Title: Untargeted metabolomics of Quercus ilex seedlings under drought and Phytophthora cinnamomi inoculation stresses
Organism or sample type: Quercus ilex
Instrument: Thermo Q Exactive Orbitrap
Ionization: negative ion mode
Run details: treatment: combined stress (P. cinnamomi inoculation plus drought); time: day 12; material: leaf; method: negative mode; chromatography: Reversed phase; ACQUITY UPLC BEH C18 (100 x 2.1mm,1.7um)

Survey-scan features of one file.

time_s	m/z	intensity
798	309.9009	1.1e6
798	252.8450	1.1e6
798	113.0115	8.9e5
798	213.9106	8.7e5
798	113.0000	7.2e5
798	238.8805	7.0e5
798	196.8565	5.8e5
798	218.8955	5.1e5
798	259.9333	4.7e5
799	231.8845	2.7e6
799	197.8521	2.2e6
799	176.8261	2.1e6
799	102.9566	1.8e6
799	195.8551	1.6e6
799	166.9242	1.4e6
799	216.8986	1.4e6
799	396.9553	1.3e6
799	178.9630	9.9e5
799	292.9053	8.3e5
799	181.9173	8.1e5
799	284.8861	5.5e5
799	311.9048	4.9e5
799	243.9175	4.9e5
799	210.9162	4.8e5
799	156.8952	4.6e5
800	244.9405	3.0e6
800	246.9504	2.9e6
800	113.5571	2.8e6
800	181.9471	2.3e6
800	135.8946	2.2e6
800	156.9250	2.2e6
800	132.9463	2.1e6
800	195.9531	1.8e6
800	351.8426	1.7e6
800	208.9524	1.6e6
800	111.9750	1.4e6
800	305.0487	1.3e6
800	353.8400	1.3e6
800	112.4047	1.2e6
800	328.9114	1.2e6
800	113.5555	1.1e6
800	112.4198	1.1e6
800	79.9572	9.7e5
800	126.9529	9.5e5
800	119.9466	8.1e5
800	126.9049	7.6e5
800	108.9965	7.4e5
800	94.9807	7.2e5
800	104.9538	6.8e5
800	215.0327	6.7e5
800	159.9650	6.5e5
800	268.8700	6.4e5
800	232.8333	5.8e5
800	188.8658	5.2e5
800	350.8930	5.2e5
800	344.8758	5.2e5
800	172.9410	5.0e5
800	222.9153	4.8e5
800	300.9019	4.7e5
800	211.9179	4.6e5
800	293.0489	1.5e6
800	112.4163	1.4e6
800	113.5707	1.2e6
800	330.9210	1.2e6
800	274.8868	8.1e5
800	91.4604	6.4e5
800	152.9781	5.1e5
800	478.9222	4.6e5
801	112.4180	2.9e6
801	425.9092	1.5e6
801	178.9777	1.4e6
801	382.9395	1.1e6
801	180.9310	6.6e5
801	158.9908	6.6e5
801	287.0382	6.5e5
801	112.4214	6.4e5
802	117.9287	1.8e6
802	330.8701	1.7e6
802	96.9600	9.8e5
802	304.8623	5.6e5
802	171.0121	4.9e5
802	118.9266	4.7e5
803	284.9158	2.4e6
803	336.8871	2.3e6
803	101.0243	1.3e6
803	212.9386	1.1e6
803	434.8641	1.1e6
803	232.9021	8.9e5
803	398.8574	7.2e5
803	184.9436	7.1e5
803	428.8462	5.4e5
804	110.9852	1.3e6
804	250.9440	7.8e5
804	184.9569	7.5e5
804	450.8280	5.1e5
804	412.8822	2.0e6
804	132.8678	1.1e6
804	277.0328	8.1e5
804	316.8534	7.3e5
804	264.8823	4.7e5
805	142.9749	3.0e6
805	227.9127	1.3e6
806	270.8892	6.7e5
807	161.0454	3.1e6
807	125.0242	2.6e6
807	294.8711	6.2e5
807	346.8428	5.0e5
808	465.7941	1.0e6
808	367.8165	7.9e5
808	563.7707	5.9e5
809	315.8449	1.8e6
809	443.8120	1.8e6
809	196.9506	7.1e5
809	245.8624	4.6e5
809	410.7910	5.8e5
809	413.8221	5.3e5
809	177.9569	4.4e5
810	345.8346	2.0e6
811	293.8634	3.1e6
811	125.0243	2.9e6
811	109.0294	1.8e6
811	89.0244	1.5e6
812	202.9070	4.7e5
813	145.9307	1.9e6
813	256.8737	8.0e5
813	541.7887	5.0e5
813	292.9234	3.3e6
814	284.8685	5.5e5
815	358.8195	8.9e5
818	296.8462	4.4e5
819	117.9286	1.3e6
820	125.0245	2.2e6
821	112.4191	4.8e5
822	391.8403	9.7e5
822	112.9817	1.9e6
822	89.0244	1.3e6
823	345.8248	4.4e5
825	112.9815	1.9e6
826	117.9286	1.4e6
826	98.9558	1.0e6
828	247.8485	7.7e5
829	112.4183	4.8e5
830	241.8831	9.4e5
830	164.9475	5.5e5
830	113.5564	4.8e5
831	142.9750	3.0e6
832	125.0243	2.7e6
832	194.9371	2.4e6
832	96.9661	8.4e5
832	314.8958	6.8e5
832	191.0197	5.4e5
833	216.9193	1.9e6
833	197.8950	6.6e5
835	194.9277	5.3e5
835	196.8853	5.6e5
840	117.9286	1.7e6
844	112.9817	1.7e6
845	101.0243	7.2e5
848	112.9818	1.9e6
849	87.0087	7.2e5
851	101.0243	7.0e5
852	112.9817	1.8e6
852	112.9819	1.3e6
857	145.9306	1.3e6
857	96.9663	7.7e5
859	125.0243	2.7e6
859	112.9822	1.9e6
868	112.9816	1.7e6
871	145.9307	1.5e6
872	96.9663	7.3e5
873	117.9286	1.6e6
873	101.0243	7.0e5
876	87.0087	6.6e5
879	117.9286	1.7e6
885	101.0243	5.9e5
888	112.4183	4.4e5
889	145.9307	1.5e6
889	101.0243	6.1e5
893	117.9286	1.7e6
893	112.4192	4.4e5
